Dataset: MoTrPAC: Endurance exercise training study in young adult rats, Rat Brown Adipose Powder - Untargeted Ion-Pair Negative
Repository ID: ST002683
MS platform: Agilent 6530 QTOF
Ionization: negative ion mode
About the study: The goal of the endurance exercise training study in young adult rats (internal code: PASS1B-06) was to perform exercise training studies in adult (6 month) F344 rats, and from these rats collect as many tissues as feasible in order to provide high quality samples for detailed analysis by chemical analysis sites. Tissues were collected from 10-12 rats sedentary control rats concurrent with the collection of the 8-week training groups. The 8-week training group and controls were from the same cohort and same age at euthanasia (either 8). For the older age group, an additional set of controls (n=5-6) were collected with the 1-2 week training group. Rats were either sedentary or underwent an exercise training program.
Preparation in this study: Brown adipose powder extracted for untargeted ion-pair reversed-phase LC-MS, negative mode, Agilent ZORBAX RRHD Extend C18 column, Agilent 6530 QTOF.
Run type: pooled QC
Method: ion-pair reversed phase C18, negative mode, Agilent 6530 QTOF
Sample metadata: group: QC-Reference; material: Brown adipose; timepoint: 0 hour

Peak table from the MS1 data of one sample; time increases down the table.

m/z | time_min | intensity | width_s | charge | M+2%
696.986 | 2.06 | 2.7e3 | 19 | - | -
698.940 | 2.06 | 2.4e3 | 10 | - | -
508.937 | 2.06 | 2.0e3 | 8 | - | -
470.886 | 2.06 | 1.9e3 | 6 | - | -
774.926 | 2.06 | 1.9e3 | 9 | - | -
608.919 | 2.06 | 1.8e3 | 10 | - | -
478.879 | 2.06 | 1.8e3 | 15 | - | -
558.968 | 2.08 | 7.2e3 | 20 | - | -
498.982 | 2.08 | 6.1e3 | 19 | - | -
143.991 | 2.08 | 4.9e3 | 28 | - | -
422.998 | 2.08 | 4.7e3 | 21 | - | -
492.955 | 2.08 | 4.6e3 | 15 | - | -
332.975 | 2.08 | 3.3e3 | 11 | - | -
334.974 | 2.08 | 3.2e3 | 16 | - | -
352.946 | 2.08 | 2.8e3 | 20 | - | -
410.946 | 2.08 | 2.6e3 | 11 | - | -
802.975 | 2.08 | 2.5e3 | 16 | - | -
452.915 | 2.08 | 2.4e3 | 16 | - | -
696.926 | 2.08 | 2.4e3 | 18 | - | -
512.933 | 2.08 | 2.3e3 | 23 | - | -
590.941 | 2.08 | 2.3e3 | 15 | - | -
314.872 | 2.08 | 2.0e3 | 27 | - | -
660.949 | 2.08 | 2.0e3 | 13 | - | -
530.910 | 2.08 | 1.8e3 | 16 | - | -
626.885 | 2.08 | 1.8e3 | 9 | - | -
510.935 | 2.09 | 5.2e3 | 18 | - | -
305.023 | 2.09 | 5.0e3 | 23 | - | -
656.954 | 2.09 | 4.8e3 | 19 | - | -
496.976 | 2.09 | 3.0e3 | 7 | - | -
368.920 | 2.09 | 2.9e3 | 16 | - | -
210.923 | 2.09 | 2.8e3 | 19 | - | -
722.973 | 2.09 | 2.8e3 | 18 | - | -
460.907 | 2.09 | 2.5e3 | 18 | - | -
554.986 | 2.09 | 2.0e3 | 6 | - | -
878.963 | 2.09 | 1.9e3 | 17 | - | -
778.926 | 2.09 | 1.9e3 | 17 | - | -
232.999 | 2.09 | 1.8e3 | 10 | - | -
408.960 | 2.09 | 1.8e3 | 11 | - | -
135.031 | 2.11 | 5.1e3 | 12 | - | -
594.937 | 2.11 | 1.9e3 | 17 | - | -
778.991 | 2.11 | 1.8e3 | 17 | - | -
634.063 | 2.14 | 3.0e3 | 17 | - | -
524.043 | 2.14 | 2.6e3 | 11 | - | -
502.057 | 2.14 | 2.0e3 | 13 | - | -
366.057 | 2.14 | 1.7e3 | 10 | - | -
420.058 | 2.16 | 5.0e3 | 13 | - | -
442.041 | 2.16 | 3.2e3 | 13 | - | -
540.107 | 2.16 | 2.8e3 | 16 | - | -
460.013 | 2.16 | 2.3e3 | 12 | - | -
284.051 | 2.16 | 2.1e3 | 11 | - | -
358.026 | 2.16 | 2.0e3 | 9 | - | -
558.077 | 2.16 | 1.8e3 | 22 | - | -
338.056 | 2.18 | 7.0e3 | 12 | - | -
262.070 | 2.18 | 6.1e3 | 10 | - | -
356.028 | 2.18 | 3.7e3 | 12 | - | -
573.135 | 2.18 | 2.7e3 | 9 | - | -
344.072 | 2.18 | 2.4e3 | 10 | - | -
378.009 | 2.18 | 2.2e3 | 11 | - | -
673.112 | 2.18 | 1.9e3 | 5 | - | -
649.120 | 2.18 | 1.9e3 | 7 | - | -
347.086 | 2.18 | 1.9e3 | 5 | - | -
491.133 | 2.19 | 6.4e3 | 9 | - | -
497.151 | 2.19 | 3.5e3 | 9 | - | -
429.097 | 2.19 | 2.9e3 | 9 | - | -
509.104 | 2.19 | 2.8e3 | 8 | - | -
549.050 | 2.19 | 2.2e3 | 26 | - | -
535.106 | 2.19 | 2.2e3 | 9 | - | -
451.163 | 2.19 | 2.0e3 | 7 | - | -
662.178 | 2.19 | 1.9e3 | 4 | - | -
517.038 | 2.19 | 1.8e3 | 5 | - | -
415.147 | 2.21 | 6.3e3 | 8 | - | -
289.184 | 2.21 | 6.1e3 | 7 | - | -
189.097 | 2.21 | 4.9e3 | 8 | - | -
354.083 | 2.21 | 4.8e3 | 7 | - | -
480.203 | 2.21 | 4.6e3 | 7 | - | -
562.205 | 2.21 | 4.5e3 | 7 | 1 | -
486.221 | 2.21 | 4.4e3 | 7 | - | -
339.163 | 2.21 | 4.2e3 | 7 | - | -
342.173 | 2.21 | 3.0e3 | 6 | - | -
612.192 | 2.21 | 3.0e3 | 10 | - | -
536.210 | 2.21 | 2.8e3 | 5 | - | -
492.240 | 2.21 | 2.8e3 | 5 | - | -
473.063 | 2.21 | 2.7e3 | 16 | - | -
644.209 | 2.21 | 2.4e3 | 7 | - | -
620.120 | 2.21 | 2.4e3 | 19 | - | -
507.162 | 2.21 | 2.3e3 | 6 | - | -
457.181 | 2.21 | 2.2e3 | 11 | - | -
580.170 | 2.21 | 2.2e3 | 6 | - | -
449.083 | 2.21 | 2.2e3 | 9 | - | -
655.136 | 2.21 | 2.0e3 | 7 | - | -
515.124 | 2.21 | 2.0e3 | 4 | - | -
304.103 | 2.23 | 6.3e3 | 8 | - | -
409.129 | 2.23 | 6.2e3 | 9 | - | -
568.224 | 2.23 | 4.1e3 | 7 | - | -
427.101 | 2.23 | 3.8e3 | 7 | - | -
530.188 | 2.23 | 3.5e3 | 7 | - | -
467.046 | 2.23 | 3.3e3 | 23 | - | -
405.106 | 2.23 | 2.9e3 | 8 | - | -
626.139 | 2.23 | 2.9e3 | 5 | - | -
498.173 | 2.23 | 2.6e3 | 7 | - | -
